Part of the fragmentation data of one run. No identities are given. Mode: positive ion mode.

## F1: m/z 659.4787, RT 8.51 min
mz = np.array([117.090, 133.084, 146.090, 161.118, 177.116, 232.139, 285.163, 330.881, 364.789, 551.305, 650.993, 653.466, 656.490, 659.473])
abundance = np.array([425, 447, 388, 395, 649, 395, 440, 447, 470, 403, 388, 462, 373, 999])

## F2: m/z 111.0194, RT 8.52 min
mz = np.array([88.044, 89.000, 97.008, 100.006, 101.006, 106.012, 108.988, 109.019])
abundance = np.array([51, 530, 999, 60, 905, 145, 102, 632])

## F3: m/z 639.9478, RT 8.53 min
mz = np.array([117.057, 125.039, 184.899, 187.112, 227.183, 380.282, 397.262, 505.286, 629.981, 631.437, 631.927, 637.471, 637.982, 639.944])
abundance = np.array([354, 407, 407, 389, 488, 384, 377, 674, 377, 622, 377, 999, 360, 965])

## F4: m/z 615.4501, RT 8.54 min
mz = np.array([133.087, 168.047, 177.117, 188.103, 217.024, 221.145, 320.288, 469.027, 498.211, 570.324, 599.389, 606.939, 607.436, 609.422])
abundance = np.array([389, 355, 494, 505, 405, 416, 405, 361, 444, 377, 405, 866, 999, 594])

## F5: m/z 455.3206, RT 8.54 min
mz = np.array([111.124, 149.133, 159.112, 184.894, 217.203, 245.131, 253.171, 261.896, 273.031, 285.838, 305.967, 415.293, 452.496, 453.490])
abundance = np.array([952, 843, 765, 859, 796, 827, 859, 968, 999, 874, 796, 827, 859, 859])

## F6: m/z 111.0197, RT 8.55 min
mz = np.array([78.998, 88.001, 97.008, 100.010, 101.008, 106.015, 107.016, 109.019, 109.084, 111.021])
abundance = np.array([435, 464, 435, 806, 442, 999, 485, 542, 93, 478])

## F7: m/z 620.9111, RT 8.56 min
mz = np.array([89.060, 107.071, 125.028, 146.058, 232.141, 283.262, 323.240, 325.822, 393.214, 481.326, 483.771, 617.933, 618.434, 620.913])
abundance = np.array([350, 311, 370, 318, 396, 376, 324, 331, 435, 357, 337, 532, 590, 999])

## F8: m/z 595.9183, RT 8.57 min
mz = np.array([81.070, 89.058, 133.087, 144.076, 177.110, 208.930, 221.139, 252.781, 325.812, 587.407, 587.910, 588.396, 594.318, 595.916])
abundance = np.array([241, 643, 604, 259, 571, 255, 262, 230, 234, 248, 352, 309, 237, 999])

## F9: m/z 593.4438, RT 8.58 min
mz = np.array([117.095, 124.081, 133.086, 146.097, 177.111, 219.076, 268.911, 274.175, 323.201, 380.770, 443.328, 458.793, 524.267, 587.901])
abundance = np.array([582, 782, 878, 573, 999, 721, 530, 487, 513, 547, 704, 547, 573, 556])

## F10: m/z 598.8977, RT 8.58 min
mz = np.array([89.060, 133.085, 221.143, 247.080, 299.162, 306.896, 384.293, 461.762, 499.356, 528.385, 587.935, 595.913, 596.417, 598.898])
abundance = np.array([464, 559, 511, 456, 551, 519, 480, 488, 440, 456, 440, 511, 999, 999])

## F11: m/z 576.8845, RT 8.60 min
mz = np.array([89.064, 133.090, 144.077, 157.093, 337.261, 355.242, 439.248, 440.958, 472.323, 499.348, 566.399, 574.403, 574.908, 576.886])
abundance = np.array([340, 357, 384, 296, 329, 285, 302, 318, 346, 291, 285, 318, 444, 999])

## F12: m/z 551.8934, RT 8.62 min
mz = np.array([133.086, 144.073, 232.124, 332.183, 342.204, 358.277, 380.281, 402.291, 406.251, 417.250, 537.998, 543.382, 543.879, 551.888])
abundance = np.array([741, 368, 545, 394, 363, 863, 389, 363, 348, 565, 389, 999, 747, 934])

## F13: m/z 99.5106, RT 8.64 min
mz = np.array([81.471, 88.005, 97.012, 99.513])
abundance = np.array([207, 687, 791, 999])

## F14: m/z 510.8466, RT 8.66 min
mz = np.array([89.058, 133.087, 144.078, 232.129, 254.145, 293.208, 373.213, 381.337, 403.802, 481.258, 499.369, 499.856, 508.370, 510.844])
abundance = np.array([783, 355, 298, 306, 314, 293, 273, 277, 281, 257, 469, 591, 436, 999])

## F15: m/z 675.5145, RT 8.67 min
mz = np.array([147.115, 189.165, 265.242, 311.282, 321.237, 355.286, 378.276, 521.430, 610.640, 619.512, 625.363, 672.292, 673.473, 675.515])
abundance = np.array([25, 26, 29, 24, 42, 25, 26, 26, 24, 29, 29, 25, 27, 999])

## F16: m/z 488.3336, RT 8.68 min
mz = np.array([134.090, 166.091, 173.078, 236.979, 277.146, 283.175, 341.788, 351.698, 352.198, 477.337, 485.854, 486.342, 486.830, 488.331])
abundance = np.array([148, 185, 148, 177, 160, 153, 153, 157, 162, 229, 150, 244, 153, 999])

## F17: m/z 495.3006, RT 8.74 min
mz = np.array([133.099, 174.079, 184.886, 192.960, 201.040, 223.156, 284.287, 308.881, 351.203, 406.897, 434.764, 441.794, 484.712, 495.298])
abundance = np.array([99, 110, 95, 119, 114, 95, 102, 95, 116, 95, 144, 127, 97, 999])

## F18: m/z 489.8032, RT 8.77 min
mz = np.array([158.974, 163.112, 168.039, 184.884, 234.282, 249.825, 262.140, 275.784, 318.809, 320.862, 333.028, 382.794, 392.765, 489.805])
abundance = np.array([457, 859, 527, 449, 496, 480, 480, 457, 643, 465, 441, 488, 449, 999])

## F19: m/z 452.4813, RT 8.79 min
mz = np.array([125.059, 196.912, 200.203, 211.839, 223.119, 257.241, 286.830, 315.901, 372.770, 399.725, 414.268, 428.287, 434.237, 452.477])
abundance = np.array([220, 264, 191, 367, 230, 225, 225, 225, 201, 196, 269, 289, 206, 999])

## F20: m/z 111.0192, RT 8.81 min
mz = np.array([84.935, 88.005, 97.009, 98.008, 100.017, 106.014])
abundance = np.array([342, 599, 504, 580, 999, 590])

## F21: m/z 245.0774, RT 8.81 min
mz = np.array([107.965, 143.971, 164.170, 177.087, 184.891, 202.975, 205.122, 206.137, 222.992, 243.109, 245.078])
abundance = np.array([168, 166, 69, 123, 136, 160, 134, 120, 136, 56, 999])

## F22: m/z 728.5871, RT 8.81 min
mz = np.array([127.142, 162.901, 167.151, 168.039, 177.111, 190.019, 195.120, 267.101, 317.862, 417.735, 446.696, 504.679, 523.652, 728.587])
abundance = np.array([221, 159, 227, 224, 182, 185, 198, 172, 191, 156, 156, 165, 169, 999])

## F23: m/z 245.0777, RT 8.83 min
mz = np.array([117.977, 154.132, 160.986, 184.883, 199.982, 203.965, 218.003, 245.080])
abundance = np.array([157, 126, 198, 184, 181, 181, 143, 999])

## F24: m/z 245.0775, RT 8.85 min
mz = np.array([161.969, 162.906, 163.097, 185.890, 189.192, 204.974, 216.164, 221.013, 222.986, 224.020, 245.078])
abundance = np.array([111, 90, 111, 148, 45, 80, 111, 177, 64, 134, 999])

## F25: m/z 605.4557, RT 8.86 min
mz = np.array([109.100, 123.110, 229.050, 251.046, 295.087, 315.195, 382.756, 385.729, 470.833, 522.643, 602.465, 603.428, 603.465, 605.454])
abundance = np.array([320, 343, 285, 372, 290, 343, 366, 285, 296, 331, 999, 389, 732, 302])

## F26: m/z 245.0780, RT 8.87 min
mz = np.array([124.084, 135.967, 162.911, 165.040, 179.977, 204.974, 205.139, 221.007, 222.983, 227.063, 245.077])
abundance = np.array([90, 41, 84, 24, 34, 93, 96, 28, 76, 33, 999])

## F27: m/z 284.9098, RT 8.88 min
mz = np.array([85.100, 210.885, 215.887, 216.918, 227.192, 230.856, 233.902, 234.900, 243.888, 246.088, 251.922, 261.891, 268.849, 279.907])
abundance = np.array([252, 290, 322, 258, 269, 226, 354, 290, 263, 301, 285, 999, 252, 607])

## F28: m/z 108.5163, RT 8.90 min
mz = np.array([86.508, 96.977, 98.010, 99.506, 99.583, 100.513, 108.516])
abundance = np.array([727, 650, 631, 708, 97, 698, 999])

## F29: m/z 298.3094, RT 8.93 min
mz = np.array([105.109, 154.999, 171.979, 184.892, 194.873, 215.889, 218.888, 223.144, 225.120, 228.891, 233.899, 248.990, 256.920, 298.307])
abundance = np.array([146, 132, 167, 144, 132, 161, 129, 164, 126, 94, 108, 88, 287, 999])

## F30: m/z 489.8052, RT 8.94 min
mz = np.array([150.025, 205.160, 215.110, 226.946, 251.863, 296.811, 303.821, 332.832, 340.782, 351.248, 352.896, 365.412, 487.836, 489.810])
abundance = np.array([485, 470, 404, 470, 382, 404, 389, 455, 478, 448, 375, 382, 382, 999])

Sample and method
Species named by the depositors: Homo sapiens
MS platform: maXis
Material: personal beauty product
Method: UPLC-Q-TOF maXis positive mode
Title: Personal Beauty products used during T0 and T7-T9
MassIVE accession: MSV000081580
